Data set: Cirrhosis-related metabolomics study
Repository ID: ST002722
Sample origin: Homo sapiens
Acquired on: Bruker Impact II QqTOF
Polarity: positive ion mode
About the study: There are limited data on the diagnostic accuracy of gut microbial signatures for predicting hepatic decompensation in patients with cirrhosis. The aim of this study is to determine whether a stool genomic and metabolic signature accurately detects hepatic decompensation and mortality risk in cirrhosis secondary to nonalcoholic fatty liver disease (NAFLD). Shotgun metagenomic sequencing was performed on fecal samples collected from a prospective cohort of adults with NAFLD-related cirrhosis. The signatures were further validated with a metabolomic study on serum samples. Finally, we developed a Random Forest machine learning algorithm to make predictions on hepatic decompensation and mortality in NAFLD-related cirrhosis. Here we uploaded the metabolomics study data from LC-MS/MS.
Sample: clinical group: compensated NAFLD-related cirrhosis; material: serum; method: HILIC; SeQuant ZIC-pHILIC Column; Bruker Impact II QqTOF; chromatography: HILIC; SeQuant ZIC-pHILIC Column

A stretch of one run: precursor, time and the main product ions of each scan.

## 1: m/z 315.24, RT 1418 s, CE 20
strong (>30%): 315.24

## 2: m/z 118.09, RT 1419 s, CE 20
strong (>30%): 118.09

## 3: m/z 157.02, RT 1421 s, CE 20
strong (>30%): 98.98

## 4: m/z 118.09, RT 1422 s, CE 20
strong (>30%): 118.09

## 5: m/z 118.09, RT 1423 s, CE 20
strong (>30%): 118.09

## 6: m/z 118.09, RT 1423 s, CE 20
strong (>30%): 118.09

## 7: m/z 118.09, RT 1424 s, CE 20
strong (>30%): 118.09

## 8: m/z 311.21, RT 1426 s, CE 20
strong (>30%): 311.21

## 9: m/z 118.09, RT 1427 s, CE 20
strong (>30%): 72.08 118.09

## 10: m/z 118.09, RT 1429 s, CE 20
strong (>30%): 118.09

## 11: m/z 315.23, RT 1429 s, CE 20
strong (>30%): 315.24

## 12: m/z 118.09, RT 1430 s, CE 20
strong (>30%): 118.09

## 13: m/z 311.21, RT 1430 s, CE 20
strong (>30%): 311.21

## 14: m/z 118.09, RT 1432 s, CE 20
strong (>30%): 118.09

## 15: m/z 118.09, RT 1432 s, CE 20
strong (>30%): 118.09

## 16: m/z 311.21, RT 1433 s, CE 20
strong (>30%): 311.21

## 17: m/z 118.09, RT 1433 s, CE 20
strong (>30%): 118.09

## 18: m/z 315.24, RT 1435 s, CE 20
strong (>30%): 315.24

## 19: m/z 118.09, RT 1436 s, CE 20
strong (>30%): 118.09

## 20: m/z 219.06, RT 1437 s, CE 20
strong (>30%): 98.98 116.99

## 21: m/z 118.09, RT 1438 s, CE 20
strong (>30%): 118.09

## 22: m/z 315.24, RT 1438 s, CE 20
strong (>30%): 315.24

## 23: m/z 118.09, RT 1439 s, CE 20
strong (>30%): 118.09

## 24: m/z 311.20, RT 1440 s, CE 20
strong (>30%): 311.21

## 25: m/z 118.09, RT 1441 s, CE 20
strong (>30%): 118.09

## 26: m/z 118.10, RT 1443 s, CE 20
strong (>30%): 118.09

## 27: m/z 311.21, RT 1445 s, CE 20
strong (>30%): 311.21

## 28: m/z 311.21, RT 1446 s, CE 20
strong (>30%): 311.21

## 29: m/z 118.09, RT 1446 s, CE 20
strong (>30%): 118.09

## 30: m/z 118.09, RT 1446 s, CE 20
strong (>30%): 118.09

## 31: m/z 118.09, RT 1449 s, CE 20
strong (>30%): 118.09

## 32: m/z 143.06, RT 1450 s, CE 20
strong (>30%): 83.03

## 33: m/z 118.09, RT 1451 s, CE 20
strong (>30%): 118.09

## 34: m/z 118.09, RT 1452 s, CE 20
strong (>30%): 118.09

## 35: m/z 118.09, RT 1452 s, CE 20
strong (>30%): 118.09

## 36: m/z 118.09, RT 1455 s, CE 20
strong (>30%): 118.09

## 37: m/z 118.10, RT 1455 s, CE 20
strong (>30%): 118.09

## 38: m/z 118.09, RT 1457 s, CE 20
strong (>30%): 118.09

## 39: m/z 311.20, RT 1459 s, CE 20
strong (>30%): 311.21

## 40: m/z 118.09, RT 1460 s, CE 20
strong (>30%): 118.09

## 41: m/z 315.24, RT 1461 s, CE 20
strong (>30%): 315.24

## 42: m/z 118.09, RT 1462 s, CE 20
strong (>30%): 118.09

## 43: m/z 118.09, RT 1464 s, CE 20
strong (>30%): 118.09

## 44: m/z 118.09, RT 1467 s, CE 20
strong (>30%): 118.09

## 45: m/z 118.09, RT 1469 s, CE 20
strong (>30%): 118.09

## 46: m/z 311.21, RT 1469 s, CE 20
strong (>30%): 311.21

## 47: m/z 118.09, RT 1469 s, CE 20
strong (>30%): 118.09

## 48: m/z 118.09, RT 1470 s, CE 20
strong (>30%): 118.09

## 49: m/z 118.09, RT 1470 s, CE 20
strong (>30%): 118.09

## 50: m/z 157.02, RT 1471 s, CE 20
strong (>30%): 98.98

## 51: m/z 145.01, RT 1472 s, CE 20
strong (>30%): 83.02

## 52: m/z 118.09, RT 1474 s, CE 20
strong (>30%): 118.09

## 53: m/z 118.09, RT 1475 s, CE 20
strong (>30%): 118.09

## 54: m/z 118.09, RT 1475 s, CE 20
strong (>30%): 118.09

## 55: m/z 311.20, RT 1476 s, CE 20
strong (>30%): 311.21

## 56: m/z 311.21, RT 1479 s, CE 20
strong (>30%): 311.21

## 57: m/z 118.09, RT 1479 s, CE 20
strong (>30%): 118.09

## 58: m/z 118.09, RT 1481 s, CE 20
strong (>30%): 118.09

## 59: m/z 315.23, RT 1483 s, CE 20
strong (>30%): 315.24

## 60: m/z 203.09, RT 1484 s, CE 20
strong (>30%): 101.01 119.02

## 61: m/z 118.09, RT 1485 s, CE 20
strong (>30%): 118.09

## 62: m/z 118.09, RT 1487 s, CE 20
strong (>30%): 118.09

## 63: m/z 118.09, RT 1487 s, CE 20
strong (>30%): 118.09
